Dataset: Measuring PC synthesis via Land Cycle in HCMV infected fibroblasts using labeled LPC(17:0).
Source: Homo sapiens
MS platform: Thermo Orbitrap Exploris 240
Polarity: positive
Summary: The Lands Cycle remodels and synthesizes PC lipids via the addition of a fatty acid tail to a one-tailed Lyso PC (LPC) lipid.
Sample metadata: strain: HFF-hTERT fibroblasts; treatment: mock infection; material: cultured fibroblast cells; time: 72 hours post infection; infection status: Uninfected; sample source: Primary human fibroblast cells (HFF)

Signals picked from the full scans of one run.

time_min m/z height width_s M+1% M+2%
7.60 845.6738 4.8e5 4 - -
7.60 603.5351 4.2e5 7 - -
7.60 1547.1804 3.4e5 4 - -
7.61 856.5883 4.5e5 9 - -
7.61 872.5752 4.3e5 6 - -
7.61 812.5423 3.8e5 10 - -
7.61 502.3526 3.3e5 9 - -
7.61 624.2358 3.1e5 13 - -
7.61 502.2927 2.1e5 4 - -
7.63 771.6373 4.1e5 7 - -
7.63 821.5867 3.4e5 9 - -
7.64 867.5438 3.4e5 5 - -
7.64 839.6320 2.3e5 5 - -
7.64 502.4100 2.1e5 8 - -
7.65 824.5563 3.8e5 7 - -
7.65 736.5254 3.7e5 6 - -
7.65 819.6091 3.4e5 7 - -
7.65 536.1652 3.2e5 13 - -
7.65 838.5579 2.7e5 6 - -
7.66 796.0752 2.9e5 9 - -
7.66 842.5896 2.1e5 10 - -
7.67 478.3888 4.5e5 12 - -
7.67 520.4359 2.3e5 6 - -
7.67 893.5593 1.8e5 6 - -
7.68 520.3628 3.7e5 4 - -
7.68 810.6547 3.3e5 9 - -
7.68 419.3156 3.3e5 12 - -
7.68 833.2405 2.5e5 4 - -
7.69 698.2549 3.1e5 6 - -
7.69 1491.1147 2.8e5 4 115 -
7.70 1487.0884 3.5e5 4 - -
7.70 757.5920 3.4e5 14 - -
7.70 1469.1313 2.7e5 4 - -
7.70 1518.1409 2.0e5 4 - -
7.70 395.2257 2.0e5 5 - -
7.70 1139.8140 1.8e5 6 - -
7.71 833.6744 3.5e5 5 - -
7.71 596.5667 3.3e5 6 - -
7.71 805.5531 1.6e5 2 - -
7.72 1515.1157 3.3e5 3 - -
7.72 1464.1038 3.1e5 4 - -
7.73 761.2202 2.6e5 6 - -
7.73 582.5089 1.8e5 4 - -
7.74 848.6155 2.6e5 10 - -
7.75 746.5081 2.4e5 7 - -
7.75 625.2372 2.3e5 7 - -
7.75 770.5085 2.2e5 6 - -
7.76 817.5878 4.3e5 12 - -
7.76 795.1076 2.4e5 6 - -
7.76 843.5901 2.2e5 7 - -
7.76 846.5988 2.0e5 10 - -
7.77 820.6196 4.6e5 5 56 -
7.77 802.1156 4.3e5 9 - -
7.77 1151.8149 3.8e5 2 - -
7.77 841.6479 3.0e5 12 65 -
7.77 1182.7696 2.9e5 3 - -
7.77 635.4644 2.1e5 6 - -
7.77 881.5604 2.0e5 9 - -
7.78 800.1017 3.8e5 6 - -
7.78 789.1095 2.8e5 6 - -
7.78 805.6025 2.6e5 3 60 -
7.79 863.5848 1.5e5 7 - -
7.80 781.5532 4.6e5 18 - -
7.80 886.5919 3.6e5 11 - -
7.80 859.5719 2.8e5 7 - -
7.80 861.5742 1.2e5 6 - -
7.81 799.0990 3.4e5 12 - -
7.81 705.5612 2.6e5 6 - -
7.81 636.5922 1.7e5 4 - -
7.82 1194.8172 3.1e5 4 83 -
7.82 850.5553 1.5e5 4 - -
7.82 793.5965 1.0e5 6 - -
7.83 254.2842 3.4e5 4 - -
7.83 865.5736 3.2e5 7 - -
7.83 377.1961 1.0e5 4 - -
7.84 570.5087 4.3e5 4 - -
7.84 742.5358 3.1e5 3 48 -
7.85 681.6671 4.1e5 2 - -
7.85 575.4643 2.4e5 6 - -
7.85 568.5664 2.3e5 4 - -
7.85 654.6029 2.3e5 4 - -
7.85 580.5470 1.8e5 4 - -
7.85 535.4719 1.7e5 7 - -
7.86 536.5400 2.4e5 3 - -
7.86 802.5326 1.6e5 6 - -
7.86 813.5471 1.3e5 4 - -
7.87 1110.7879 4.6e5 4 41 -
7.87 1132.7700 3.7e5 4 84 -
7.87 798.5431 3.2e5 4 62 -
7.87 862.6319 2.0e5 13 - -
7.87 772.5232 1.6e5 5 - -
7.87 842.6499 1.3e5 4 - -
7.88 600.5198 3.5e5 12 - -
7.88 673.6077 2.8e5 6 - -
7.88 690.5432 2.4e5 6 - -
7.88 502.4102 1.7e5 14 - -
7.88 279.1591 1.5e5 12 - -
7.88 857.6021 1.5e5 9 - -
7.88 355.0699 1.2e5 29 - -
7.89 890.5852 1.3e5 11 - -
7.90 692.5586 2.0e5 6 - -
7.90 796.5232 1.9e5 9 - -
7.91 823.6689 4.5e5 9 55 -
7.91 569.4772 3.6e5 4 - -
7.91 743.5774 3.0e5 5 - -
7.91 668.5824 2.8e5 6 52 -
7.91 371.1014 1.4e5 17 - -
7.91 537.5350 1.1e5 11 - -
7.91 537.1659 9.5e4 24 - -
7.92 667.6713 3.1e5 4 - -
7.92 1361.8648 3.1e5 5 78 -
7.92 1339.8845 2.8e5 4 72 -
7.92 818.5664 2.6e5 12 - -
7.92 851.6339 2.3e5 13 - -
7.92 749.6161 2.2e5 9 - -
7.92 489.4155 8.2e4 15 - -
7.93 823.6014 4.3e5 11 - -
7.93 946.7188 3.1e5 4 - -
7.93 588.5322 3.0e5 4 49 -
7.93 605.5500 3.0e5 5 53 -
7.93 814.5337 2.5e5 6 74 -
7.93 968.7005 2.0e5 4 - -
7.93 821.5866 1.2e5 5 - -
7.93 859.5264 9.8e4 4 - -
7.95 1144.7691 4.1e5 4 64 -
7.95 847.6897 2.3e5 4 61 -
7.95 536.1654 1.8e5 86 - -
7.95 1517.1359 1.4e5 3 - -
7.95 1539.1198 1.4e5 3 - -
7.95 1514.1135 1.3e5 4 129 -
7.95 852.5703 1.3e5 13 - -
7.95 448.2692 9.3e4 4 - -
7.96 685.6506 2.1e5 2 - -
7.96 601.5565 2.0e5 7 - -
7.96 1154.8306 1.8e5 4 - -
7.96 572.4884 1.6e5 14 - -
7.96 494.4117 1.5e5 9 - -
7.96 1153.8300 1.5e5 6 - -
7.96 706.5380 1.3e5 17 - -
7.96 560.4790 1.3e5 9 - -
7.96 503.3560 1.3e5 14 - -
7.96 845.6091 1.2e5 9 - -
7.96 299.0618 8.5e4 9 - -
7.96 731.5781 8.2e4 5 - -
7.96 614.4832 6.1e4 6 - -
7.97 680.6188 4.8e5 6 60 20
7.97 850.6320 3.2e5 9 - -
7.97 523.4718 2.8e5 6 - -
7.97 460.3057 1.6e5 4 - -
7.97 858.5214 1.6e5 7 - -
7.97 608.5246 1.4e5 8 - -
7.97 479.3925 1.3e5 7 - -
7.98 1148.8026 4.5e5 4 76 23
7.98 1170.7842 3.6e5 5 79 35
7.98 840.6369 3.4e5 17 - -
7.98 601.4802 3.4e5 8 54 -
7.98 563.4647 3.0e5 4 51 -
7.98 561.4876 2.7e5 6 - -
7.98 558.5087 2.6e5 3 57 -
7.98 763.7290 2.5e5 5 49 -
7.98 784.5227 2.2e5 9 - -
7.98 776.5453 2.2e5 7 - -
7.98 844.6668 2.1e5 10 - -
7.98 852.5045 1.5e5 6 - -
7.98 325.2738 9.6e4 9 - -
7.98 521.3665 9.0e4 29 - -
7.99 834.6531 2.4e5 9 - -
7.99 684.5898 1.3e5 5 - -
7.99 836.5767 7.8e4 6 - -
8.00 642.6021 2.8e5 5 40 -
8.00 800.5569 2.4e5 3 - -
8.00 819.5700 1.6e5 11 - -
8.00 524.4757 1.2e5 3 - -
8.00 517.4466 6.6e4 9 - -
8.01 760.5242 2.6e5 5 47 -
8.01 784.6670 1.3e5 4 - -
8.01 830.5636 7.4e4 4 - -
8.01 870.5586 7.3e4 10 - -
8.02 855.6630 1.7e5 9 - -
8.02 518.3242 1.6e5 5 - -
8.02 523.5195 1.5e5 4 - -
8.02 814.6789 1.2e5 6 - -
8.02 860.6143 1.2e5 10 - -
8.02 464.3734 8.1e4 13 - -
8.02 817.5526 7.7e4 6 - -
8.02 895.6171 7.6e4 6 - -
8.02 377.3049 7.5e4 4 - -
8.03 736.6128 1.6e5 16 - -
8.03 811.0993 1.1e5 4 - -
8.03 341.2687 9.7e4 33 - -
8.03 806.6035 7.6e4 6 - -
8.03 831.6946 6.7e4 6 - -
8.04 878.5857 4.7e5 10 - -
8.04 946.5734 9.3e4 9 - -
8.04 849.6182 8.2e4 13 - -
8.04 377.1958 6.4e4 7 - -
8.05 869.5614 1.1e5 7 - -
8.06 895.5765 1.9e5 9 53 -
8.06 883.6178 1.6e5 11 54 -
8.06 816.5482 1.6e5 6 - -
8.06 828.5490 1.4e5 4 44 -
8.06 868.5568 1.2e5 9 - -
8.06 940.5581 9.4e4 6 - -
8.07 616.5325 4.8e5 4 39 -
8.07 532.4389 4.7e5 3 29 -
8.07 806.5668 3.7e5 6 60 -
8.07 515.4127 3.6e5 4 44 -
8.07 843.6633 3.4e5 15 - -
8.07 879.5885 2.8e5 8 - -
8.07 809.6503 2.4e5 9 46 -
8.07 634.5409 2.0e5 12 - -
8.07 537.3945 1.7e5 4 - -
8.07 718.6345 1.4e5 13 74 -
8.07 617.5141 1.3e5 4 - -
8.07 897.7863 9.5e4 3 - -
8.07 872.5700 9.2e4 13 - -
8.07 550.2171 7.4e4 6 - -
8.07 845.6709 7.4e4 8 - -
8.08 1124.8024 3.9e5 5 58 25
8.08 1146.7834 2.8e5 4 88 -
8.08 594.5115 1.1e5 5 - -
8.08 833.5849 6.5e4 5 - -
8.09 549.4877 3.3e5 5 43 -
8.09 605.4546 8.9e4 4 - -
8.09 712.6258 7.5e4 4 - -
8.09 554.5186 6.9e4 3 - -
8.10 766.6549 2.4e5 5 - -
8.10 590.5479 1.4e5 3 59 -
8.10 639.4959 1.2e5 11 - -
8.10 550.6284 8.9e4 5 - -
8.10 405.2099 5.8e4 7 - -
8.11 798.5395 4.4e5 6 42 -
8.11 743.5777 2.5e5 12 - -
8.11 589.5558 1.6e5 5 - -
8.11 654.6030 1.3e5 4 - -
8.11 673.6505 1.2e5 7 - -
8.11 866.5260 1.2e5 6 - -
8.11 764.5539 9.5e4 3 - -
8.11 634.5770 6.9e4 4 - -
8.11 792.5262 6.9e4 3 - -
8.11 744.1700 6.4e4 3 - -
8.11 424.2176 5.7e4 7 - -
8.12 837.6174 2.5e5 13 - -
8.12 704.5584 1.2e5 6 - -
8.12 669.6872 1.2e5 3 - -
8.12 974.7505 1.1e5 4 - -
8.12 848.6142 1.0e5 13 - -
8.12 627.5725 7.4e4 13 - -
8.12 504.3114 7.1e4 7 - -
8.12 720.5540 6.0e4 4 - -
8.13 784.6213 4.2e5 18 51 -
8.13 1172.7992 3.5e5 4 68 26
8.13 1150.8174 3.3e5 4 70 35
8.13 268.2999 1.5e5 4 - -
8.13 904.6014 1.3e5 11 - -
8.13 889.6386 1.3e5 13 56 -
8.13 801.5585 9.5e4 5 - -
8.13 442.2953 7.7e4 11 - -
8.13 358.3681 6.3e4 8 - -
8.13 531.4613 5.4e4 21 - -
8.13 702.5426 4.8e4 3 - -
8.14 837.6848 2.9e5 10 57 -
8.14 960.7352 1.1e5 4 82 -
8.15 1153.8292 1.6e5 4 - -
8.15 685.6171 1.2e5 4 - -
8.15 1202.7940 1.1e5 4 - -
8.15 700.6356 8.0e4 15 - -
8.15 876.6469 6.9e4 7 - -
8.15 832.5816 6.4e4 6 - -
8.16 580.5662 1.1e5 3 - -
8.16 639.5731 8.4e4 8 - -
8.16 546.3595 6.7e4 8 - -
8.16 382.1707 6.3e4 4 - -
8.16 366.3730 6.1e4 4 - -
8.16 983.7196 5.2e4 3 - -
8.17 772.6663 8.9e4 4 - -
8.17 441.2976 8.3e4 35 - -
8.17 371.3157 6.3e4 11 - -
8.18 780.5908 4.4e5 10 60 -
8.18 562.5560 1.6e5 3 - -
8.18 627.4959 8.1e4 14 - -
8.18 454.3738 5.0e4 4 - -
8.20 615.5713 3.6e5 7 - -
8.20 1162.8188 3.3e5 5 61 27
8.20 1184.7995 1.9e5 5 53 -
8.20 635.5441 1.0e5 14 - -
8.20 810.6346 1.0e5 7 - -
8.20 623.5446 9.5e4 12 - -
8.20 706.5385 6.9e4 20 - -
8.20 640.4992 6.0e4 5 - -
8.21 607.3902 3.2e5 4 51 -
8.21 699.6658 2.8e5 7 43 -
8.21 620.5271 2.7e5 7 37 -
8.21 802.5726 2.1e5 9 - -
8.21 864.6474 2.0e5 15 83 -
8.21 762.5591 1.7e5 5 56 -
8.21 622.5403 1.3e5 13 - -
8.21 706.6341 9.0e4 13 - -
8.21 628.4995 7.6e4 10 - -
8.21 824.5530 7.4e4 9 - -
8.21 488.3007 7.3e4 21 - -
8.21 330.3050 7.0e4 8 - -
8.21 659.5030 6.4e4 6 - -
8.21 462.2658 5.5e4 8 - -
8.22 575.5033 4.4e5 7 45 -
8.22 1342.9265 3.6e5 4 105 53
8.22 572.5249 2.5e5 4 53 -
8.22 701.4097 2.5e5 5 48 -
8.22 694.4966 1.5e5 5 49 -
8.22 761.7129 1.3e5 6 - -
8.22 753.4237 1.3e5 3 - -
8.22 1347.8830 9.4e4 3 - -
8.22 425.1742 8.8e4 31 - -
8.22 1428.0271 8.8e4 3 - -
8.22 654.5474 8.2e4 4 - -
8.22 586.4524 7.2e4 16 - -
8.22 593.5139 6.5e4 3 - -
8.23 593.5978 4.2e5 4 40 -
8.23 852.6479 3.4e5 14 78 -
8.23 577.4807 2.6e5 4 46 -
8.23 537.4875 2.1e5 5 47 -
8.23 616.5751 1.9e5 7 - -
8.23 657.6226 1.6e5 4 - -
8.23 577.5565 1.4e5 4 - -
8.23 582.5114 1.4e5 3 - -
8.23 736.5062 1.2e5 4 - -
8.23 661.6503 1.2e5 4 - -
8.23 694.7186 1.1e5 4 - -
8.23 738.6422 1.1e5 7 - -
8.23 542.5190 1.1e5 4 - -
8.23 804.5870 9.1e4 7 - -
8.23 580.5351 9.1e4 7 - -
8.23 517.4464 8.9e4 14 - -
8.23 652.5878 8.4e4 9 67 -
8.23 763.5325 8.3e4 5 - -
8.23 682.5745 7.4e4 4 - -
8.23 440.3583 7.1e4 57 - -
8.23 380.3524 6.7e4 6 - -
8.23 514.3952 5.5e4 10 - -
8.24 652.6716 3.5e5 4 51 -
8.24 774.5393 1.9e5 6 63 -
8.24 587.5488 1.4e5 4 - -
8.24 885.7863 1.0e5 3 - -
8.24 624.6403 9.6e4 3 - -
8.24 803.5778 9.0e4 8 - -
8.24 674.5052 6.3e4 11 - -
8.24 638.6562 6.1e4 3 - -
8.24 643.5289 6.1e4 8 - -
8.24 310.3104 5.8e4 3 - -
8.25 775.6681 3.8e5 9 - -
8.25 656.6184 1.6e5 6 - -
8.25 638.5716 9.3e4 8 - -
8.26 857.6794 1.3e5 14 - -
8.26 569.3668 7.8e4 47 - -
8.26 371.3156 6.6e4 9 - -
8.26 548.3581 6.5e4 8 - -
8.26 797.6519 6.3e4 6 - -
8.26 382.1709 4.7e4 5 - -
8.27 624.2362 2.8e5 15 - -
8.27 847.6648 1.2e5 9 - -
8.27 626.2343 1.0e5 35 - -
8.28 820.5831 2.6e5 7 55 -
8.28 776.6715 2.2e5 8 45 -
8.28 296.3311 1.2e5 3 - -
8.28 767.5592 1.0e5 19 - -
8.28 876.6717 8.3e4 3 - -
8.28 842.5646 7.8e4 5 - -
8.28 537.1659 7.1e4 43 - -
8.28 830.5657 6.6e4 5 - -
8.28 630.4792 6.0e4 8 - -
8.28 959.6419 5.9e4 4 - -
8.28 834.5237 4.6e4 8 - -
8.28 601.4865 4.6e4 8 - -
8.29 489.4153 6.6e4 9 - -
8.30 1138.8183 2.9e5 5 80 30
8.30 1160.8001 2.5e5 4 66 -
8.30 911.8022 1.6e5 4 78 -
8.30 792.6715 1.6e5 4 59 -
8.30 822.6361 9.0e4 15 - -
8.30 306.2769 6.2e4 6 - -
8.30 908.6443 6.1e4 6 - -
8.30 877.6397 5.9e4 8 - -
8.30 575.5512 5.9e4 4 - -
8.30 546.3603 4.0e4 4 - -
8.31 809.6495 4.1e5 8 44 -
8.31 824.6171 2.5e5 11 - -
8.31 845.6793 2.5e5 12 - -
8.31 891.6535 1.8e5 9 54 -
8.31 786.6360 1.8e5 14 - -
8.31 885.6357 1.1e5 5 - -
8.31 862.6297 1.0e5 12 - -
8.31 894.6277 1.0e5 8 - -
8.31 1296.3660 8.4e4 3 - -
8.31 447.3469 6.0e4 4 - -
8.32 790.5740 3.9e5 5 47 -
8.32 898.6396 8.4e4 14 - -
8.32 212.2008 4.7e4 4 - -
8.32 846.5973 4.1e4 3 - -
8.33 608.5274 4.7e5 6 44 -
8.33 687.6660 4.7e5 6 41 -
